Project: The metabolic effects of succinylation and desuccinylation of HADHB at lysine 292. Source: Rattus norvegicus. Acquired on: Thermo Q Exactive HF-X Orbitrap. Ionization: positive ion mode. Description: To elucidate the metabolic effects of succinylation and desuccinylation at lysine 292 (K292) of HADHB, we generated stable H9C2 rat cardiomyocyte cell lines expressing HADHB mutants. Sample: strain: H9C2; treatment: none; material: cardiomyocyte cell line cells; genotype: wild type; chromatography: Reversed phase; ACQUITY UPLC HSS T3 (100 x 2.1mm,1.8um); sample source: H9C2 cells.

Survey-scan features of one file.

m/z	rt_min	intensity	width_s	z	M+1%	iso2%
568.3367	6.63	5.1e7	6	1	36	-
706.5361	6.63	4.3e7	36	-	-	-
718.5826	6.63	2.3e7	25	-	-	-
752.5601	6.63	1.4e7	46	-	-	-
772.5819	6.63	1.3e7	26	1	46	-
345.3077	6.63	1.3e7	6	-	-	-
744.5891	6.63	1.1e7	22	-	-	-
478.2948	6.63	1.1e7	9	1	32	-
420.3407	6.64	2.5e8	6	1	41	9
438.3525	6.64	1.2e8	6	1	46	12
419.3341	6.64	6.7e7	6	-	-	-
875.6917	6.64	5.1e7	4	-	-	-
876.6941	6.64	4.8e7	4	1	44	13
784.5849	6.64	3.6e7	31	-	-	-
808.5843	6.64	3.4e7	26	1	51	-
810.5993	6.64	3.1e7	26	1	50	34
762.5989	6.64	3.1e7	30	1	29	-
780.5490	6.64	1.2e7	26	1	47	-
756.5515	6.64	1.1e7	25	1	51	-
544.3398	6.66	2.6e8	5	1	32	6
520.3374	6.66	1.6e8	5	1	31	6
705.5905	6.66	4.2e7	43	1	28	6
720.5515	6.66	1.2e7	28	-	-	-
733.5561	6.67	4.9e7	37	-	-	-
330.3371	6.67	4.8e7	7	1	22	-
746.5651	6.67	2.6e7	43	1	50	-
783.5712	6.68	3.0e7	26	-	-	-
731.6096	6.68	1.8e7	51	-	-	-
785.5880	6.68	1.7e7	40	-	-	-
806.5636	6.68	1.4e7	33	1	57	-
730.5307	6.68	1.2e7	28	1	38	-
774.6017	6.68	1.2e7	25	-	-	-
217.1587	6.69	1.7e8	5	1	16	1
298.3091	6.69	4.5e7	13	1	21	-
200.2001	6.69	3.8e7	5	1	13	-
137.0961	6.69	1.2e7	5	-	-	-
104.1075	6.71	6.1e7	51	-	-	-
350.2890	6.71	2.0e7	8	1	17	-
528.3088	6.72	5.6e7	8	1	30	6
508.3385	6.72	2.7e7	5	1	29	-
333.2632	6.72	1.6e7	7	1	21	-
184.0728	6.72	1.4e7	34	-	-	-
199.1687	6.73	1.4e8	5	1	14	-
366.2858	6.73	7.6e7	5	1	22	-
349.2573	6.73	4.1e7	5	1	19	-
570.3570	6.73	3.2e7	5	1	36	-
415.2675	6.73	2.4e7	5	1	18	-
371.2390	6.73	2.2e7	4	1	21	-
322.2582	6.73	2.0e7	3	1	26	-
305.2313	6.73	1.3e7	5	1	26	-
410.3106	6.74	7.9e7	5	1	23	-
454.3390	6.74	2.5e7	5	1	22	-
277.2362	6.74	2.0e7	5	1	16	-
294.2635	6.74	1.8e7	4	-	-	-
394.3145	6.74	1.7e7	8	1	23	-
393.2833	6.74	1.7e7	5	-	-	-
338.2898	6.76	1.4e8	5	1	17	-
321.2635	6.76	9.5e7	5	-	-	-
343.2466	6.76	2.7e7	5	1	20	-
558.4206	6.76	1.1e7	5	-	-	-
526.5276	6.77	2.4e8	5	-	-	-
382.3153	6.77	2.2e8	5	1	21	3
527.5342	6.77	1.5e8	5	1	22	5
525.5237	6.77	1.4e8	5	-	-	-
426.3440	6.77	1.4e8	5	1	22	4
470.3664	6.77	6.5e7	5	1	23	5
524.5165	6.77	5.1e7	5	-	-	-
365.2899	6.77	4.7e7	5	-	-	-
387.2695	6.77	3.8e7	4	1	21	-
276.1591	6.77	2.8e7	5	1	22	-
431.2960	6.77	2.7e7	5	-	-	-
514.3937	6.77	2.5e7	5	1	31	-
291.1958	6.77	1.8e7	5	1	19	-
409.3158	6.77	1.6e7	5	-	-	-
523.5055	6.77	1.4e7	5	-	-	-
403.3606	6.78	3.8e9	8	1	25	4
400.3426	6.78	5.5e7	8	1	25	-
100.8375	6.78	3.3e7	8	-	-	-
100.8418	6.78	2.5e7	7	-	-	-
402.3537	6.78	2.0e7	7	-	-	-
341.2680	6.78	1.3e7	8	1	22	-
454.2923	6.79	2.1e7	5	1	29	-
546.3563	6.79	1.6e7	5	1	36	-
805.7170	6.79	1.5e7	5	1	51	-
898.6960	6.81	1.3e7	4	1	55	-
496.3412	6.82	4.4e8	5	1	26	5
249.1850	6.89	2.0e7	3	1	13	-
349.2569	6.89	1.8e7	5	1	18	-
235.1695	6.89	1.1e7	4	-	-	-
480.3061	6.91	2.3e7	5	1	25	-
391.2852	6.91	1.6e7	7	1	29	50
522.3565	6.92	1.9e8	5	1	30	6
366.2858	6.92	2.6e7	6	1	23	-
426.3587	6.92	1.7e7	5	1	34	-
438.2985	6.93	7.6e7	4	1	26	12
410.3103	6.93	2.7e7	6	1	24	-
480.3454	6.93	2.6e7	4	1	29	-
735.5660	6.93	1.5e7	5	-	-	-
454.3387	6.93	1.4e7	5	-	-	-
291.2522	6.96	7.7e8	3	1	18	2
